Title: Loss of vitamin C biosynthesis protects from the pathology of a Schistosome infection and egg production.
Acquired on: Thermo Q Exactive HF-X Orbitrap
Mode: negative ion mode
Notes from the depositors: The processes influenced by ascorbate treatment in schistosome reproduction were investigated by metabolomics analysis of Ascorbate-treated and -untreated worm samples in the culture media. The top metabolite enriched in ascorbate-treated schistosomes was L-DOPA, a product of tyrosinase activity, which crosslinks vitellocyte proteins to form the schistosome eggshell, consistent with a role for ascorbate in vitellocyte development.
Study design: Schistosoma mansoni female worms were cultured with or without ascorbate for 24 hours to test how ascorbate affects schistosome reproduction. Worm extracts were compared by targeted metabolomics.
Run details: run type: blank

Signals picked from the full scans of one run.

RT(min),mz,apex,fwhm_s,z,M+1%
1.11,329.249,1.5e6,8,-,-
1.11,421.226,1.5e6,8,-,-
1.11,242.176,1.5e6,5,-,-
1.11,511.472,1.2e6,7,-,-
1.11,328.184,1.2e6,7,-,-
1.11,323.169,1.2e6,8,-,-
1.11,114.936,1.1e6,12,-,-
1.11,91.022,1.1e6,5,-,-
1.11,325.077,7.9e5,6,-,-
1.11,540.507,7.9e5,7,-,-
1.11,117.019,7.4e5,14,-,-
1.11,70.818,6.7e5,10,-,-
1.11,109.942,6.1e5,7,-,-
1.11,355.168,5.1e5,8,-,-
1.11,343.285,4.6e5,9,-,-
1.11,301.166,4.2e5,16,-,-
1.11,88.004,4.0e5,16,-,-
1.11,307.195,3.5e5,9,-,-
1.13,240.063,1.5e6,6,-,-
1.13,373.045,1.4e6,10,-,-
1.13,539.504,1.3e6,6,-,-
1.13,318.158,1.3e6,9,-,-
1.13,96.960,1.3e6,8,-,-
1.13,257.049,1.2e6,9,-,-
1.13,317.251,1.2e6,10,-,-
1.13,229.054,1.2e6,6,-,-
1.13,139.938,1.2e6,11,-,-
1.13,267.233,1.1e6,6,-,-
1.13,309.153,1.1e6,6,-,-
1.13,267.144,1.1e6,7,-,-
1.13,274.125,1.1e6,7,-,-
1.13,235.065,9.4e5,8,-,-
1.13,167.144,8.8e5,7,-,-
1.13,95.980,8.6e5,11,-,-
1.13,154.064,8.6e5,6,-,-
1.13,367.358,8.6e5,6,-,-
1.13,325.311,8.0e5,6,-,-
1.13,321.211,7.9e5,8,-,-
1.13,276.111,7.6e5,11,-,-
1.13,403.195,7.3e5,8,-,-
1.13,385.179,6.9e5,6,-,-
1.13,287.143,6.6e5,8,-,-
1.13,184.984,6.3e5,14,-,-
1.13,293.212,5.7e5,9,-,-
1.13,116.934,5.7e5,7,-,-
1.13,323.150,5.3e5,9,-,-
1.13,180.034,5.2e5,9,-,-
1.13,79.957,4.8e5,9,-,-
1.13,247.138,4.5e5,6,-,-
1.13,286.273,4.5e5,9,-,-
1.13,77.830,4.4e5,16,-,-
1.13,313.096,4.2e5,9,-,-
1.13,77.875,4.2e5,7,-,-
1.13,221.085,4.2e5,9,-,-
1.13,102.020,4.1e5,7,-,-
1.13,343.228,3.9e5,7,-,-
1.15,489.277,1.4e6,8,1,33
1.15,319.228,1.4e6,9,-,-
1.15,225.403,1.3e6,9,-,-
1.15,301.217,1.3e6,11,-,-
1.15,339.182,1.2e6,10,-,-
1.15,239.095,1.2e6,5,-,-
1.15,290.127,6.4e5,10,-,-
1.15,300.491,6.2e5,16,-,-
1.15,447.064,6.2e5,8,-,-
1.15,341.270,5.1e5,15,-,-
1.15,445.199,4.6e5,6,-,-
1.15,461.181,4.0e5,8,-,-
1.15,77.853,3.5e5,8,-,-
1.17,235.134,1.6e6,10,-,-
1.17,255.197,1.5e6,8,-,-
1.17,337.236,1.1e6,10,-,-
1.17,504.177,1.0e6,10,1,41
1.17,192.116,8.1e5,7,-,-
1.17,127.076,8.1e5,14,-,-
1.17,283.228,7.4e5,9,-,-
1.17,139.007,7.4e5,12,-,-
1.17,265.157,7.3e5,8,-,-
1.17,79.958,6.7e5,11,-,-
1.17,281.125,6.5e5,9,-,-
1.17,229.181,5.4e5,10,-,-
1.17,181.054,5.1e5,6,-,-
1.17,301.023,5.0e5,9,-,-
1.17,250.145,4.2e5,7,-,-
1.17,512.477,3.6e5,9,-,-
1.17,139.040,3.5e5,8,-,-
1.18,294.138,1.5e6,6,-,-
1.18,269.140,1.5e6,9,-,-
1.18,249.150,1.5e6,10,-,-
1.18,315.171,1.4e6,8,-,-
1.18,233.155,1.3e6,11,-,-
1.18,241.181,1.2e6,9,-,-
1.18,211.170,1.1e6,7,-,-
1.18,329.153,1.0e6,10,-,-
1.18,282.098,9.9e5,8,-,-
1.18,162.982,9.2e5,11,-,-
1.18,255.124,7.3e5,9,-,-
1.18,301.156,6.9e5,7,-,-
1.18,297.148,6.6e5,6,-,-
1.18,421.281,6.1e5,5,-,-
